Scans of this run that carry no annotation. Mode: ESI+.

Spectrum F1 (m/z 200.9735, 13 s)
质荷比,相对强度
70.065,3
72.081,4
82.026,2
84.044,2
84.081,6
84.960,3
94.026,1
100.024,2
112.037,8
113.021,9
114.092,1
129.102,4
130.035,2
134.999,1
143.032,100
156.014,1
156.975,1
162.994,1
172.058,1
172.978,2
179.981,3
179.991,5
184.046,2
185.092,1
190.989,6
191.990,2
197.992,1
200.973,5

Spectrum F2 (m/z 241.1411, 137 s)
质荷比,相对强度
70.065,7
71.049,9
87.044,7
95.049,11
95.086,9
97.065,8
99.044,17
101.060,12
107.086,12
109.065,9
109.101,11
111.081,8
113.060,10
123.081,19
125.096,10
137.096,22
140.053,9
149.096,15
162.055,14
165.091,8
195.150,18
205.122,9
207.139,18
222.132,19
223.133,15
224.128,19
224.165,9
241.141,100

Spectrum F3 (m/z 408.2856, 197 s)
质荷比,相对强度
86.060,1
98.060,2
164.107,1
167.070,2
249.160,2
253.086,2
271.096,9
272.100,2
281.081,12
282.084,2
283.097,3
285.112,2
295.097,1
298.083,2
301.107,1
309.112,1
313.107,62
314.110,14
315.113,1
334.213,2
352.223,3
355.118,100
356.121,25
357.123,3
373.128,15
374.132,4

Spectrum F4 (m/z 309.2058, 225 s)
质荷比,相对强度
71.049,23
81.070,20
85.065,31
93.070,22
95.086,20
99.044,60
99.081,19
107.086,26
109.065,19
109.101,36
119.086,20
121.101,36
123.081,31
125.096,28
127.112,34
133.101,22
143.107,27
145.102,24
147.117,24
151.112,27
163.112,21
209.154,42
227.165,23
273.185,25
275.201,35
291.196,33
293.211,39
309.204,100

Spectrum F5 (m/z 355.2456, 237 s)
质荷比,相对强度
59.050,5
81.070,10
86.097,4
89.060,9
91.888,4
93.070,7
95.049,4
95.085,10
99.044,6
105.070,8
107.086,7
109.101,8
119.086,6
121.101,7
125.096,4
131.086,4
133.102,7
135.117,5
145.101,7
147.117,6
159.117,4
161.133,4
207.139,6
213.164,4
301.217,4
303.159,4
336.253,7
355.246,100

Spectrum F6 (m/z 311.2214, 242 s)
质荷比,相对强度
67.055,26
81.070,42
93.070,40
95.086,48
99.081,28
105.070,22
107.086,46
109.101,34
111.081,24
119.086,33
121.101,33
123.081,60
125.096,65
127.112,38
133.102,28
135.117,29
139.112,31
147.117,45
149.096,39
155.107,47
165.128,53
185.118,28
189.128,39
257.190,25
275.201,71
277.217,32
293.211,36
311.219,100

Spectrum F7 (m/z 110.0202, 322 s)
质荷比,相对强度
71.940,1
72.937,3
74.998,2
77.999,26
86.006,3
87.004,100
87.047,1
88.004,16
90.948,2
96.009,7
97.010,5

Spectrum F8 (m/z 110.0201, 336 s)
质荷比,相对强度
71.941,1
72.937,4
74.998,3
77.999,26
86.006,4
87.004,100
87.047,2
88.004,18
89.002,1
90.948,3
96.009,7
97.010,6
98.014,1

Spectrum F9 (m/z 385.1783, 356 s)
质荷比,相对强度
81.070,1
83.049,1
95.086,1
109.101,1
130.050,1
148.061,1
324.325,1
339.221,1
345.238,30
346.241,4
385.178,100

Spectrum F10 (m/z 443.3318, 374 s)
质荷比,相对强度
57.070,1
69.070,1
72.081,1
81.070,2
83.086,1
95.086,2
107.086,1
109.101,2
119.086,1
121.101,1
123.117,2
135.117,1
137.096,1
137.133,1
149.096,1
165.091,72
166.095,6
179.070,5
179.107,1
191.107,1
205.123,4
315.097,1
389.170,1
443.334,100

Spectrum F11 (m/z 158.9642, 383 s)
质荷比,相对强度
57.070,2
70.066,2
71.050,2
72.081,4
83.913,1
86.097,2
87.055,2
90.977,100
91.888,3
95.086,2
97.065,2
99.055,1
100.076,4
102.091,11
109.086,1
110.106,1
112.076,2
112.112,3
113.964,5
114.092,2
115.123,2
121.967,5
128.951,4
131.118,3
131.975,3
135.982,8
137.981,1
142.124,2

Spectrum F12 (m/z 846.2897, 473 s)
质荷比,相对强度
73.047,13
89.939,3
91.057,28
127.866,3
149.045,32
167.056,47
203.188,2
221.084,78
222.085,7
225.043,80
226.042,12
227.022,15
239.095,100
240.095,14
241.092,5
281.050,12
295.103,30
296.104,7
298.353,3
299.062,42
300.063,7
358.662,2
369.122,14
370.122,7
427.336,2
545.709,3
603.578,3
737.821,3

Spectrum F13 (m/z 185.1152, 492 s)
质荷比,相对强度
56.050,9
59.061,4
62.929,10
89.940,2
98.961,3
103.956,23
114.956,14
115.964,11
116.952,4
116.972,10
117.960,3
117.980,26
118.968,3
119.975,8
121.966,100
130.967,7
132.965,9
139.988,4
143.959,4
144.982,32
145.051,3
146.072,4
161.970,6
162.993,66
163.988,4
163.996,3
172.989,3
185.115,35

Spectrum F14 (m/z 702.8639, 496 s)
质荷比,相对强度
89.060,1
90.977,56
91.889,3
91.980,1
158.964,61
226.952,100
227.955,3
294.939,4
362.926,11
430.913,2
473.927,1

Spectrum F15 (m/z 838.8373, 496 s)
质荷比,相对强度
54.043,1
56.925,1
59.050,1
65.992,1
66.049,1
90.977,42
119.999,1
158.964,48
159.967,2
174.172,1
205.153,1
216.236,1
226.952,100
227.955,5
286.813,1
294.940,3
306.235,1
313.915,1
327.278,1
362.926,13
419.864,1
430.914,7
484.026,1
524.198,1
547.351,1
614.747,1
775.267,1
779.418,1

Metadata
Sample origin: Homo sapiens
Acquired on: Q Exactive
Study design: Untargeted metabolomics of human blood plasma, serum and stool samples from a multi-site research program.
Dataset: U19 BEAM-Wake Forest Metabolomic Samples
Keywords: Serum, Plasma, Fecal
MassIVE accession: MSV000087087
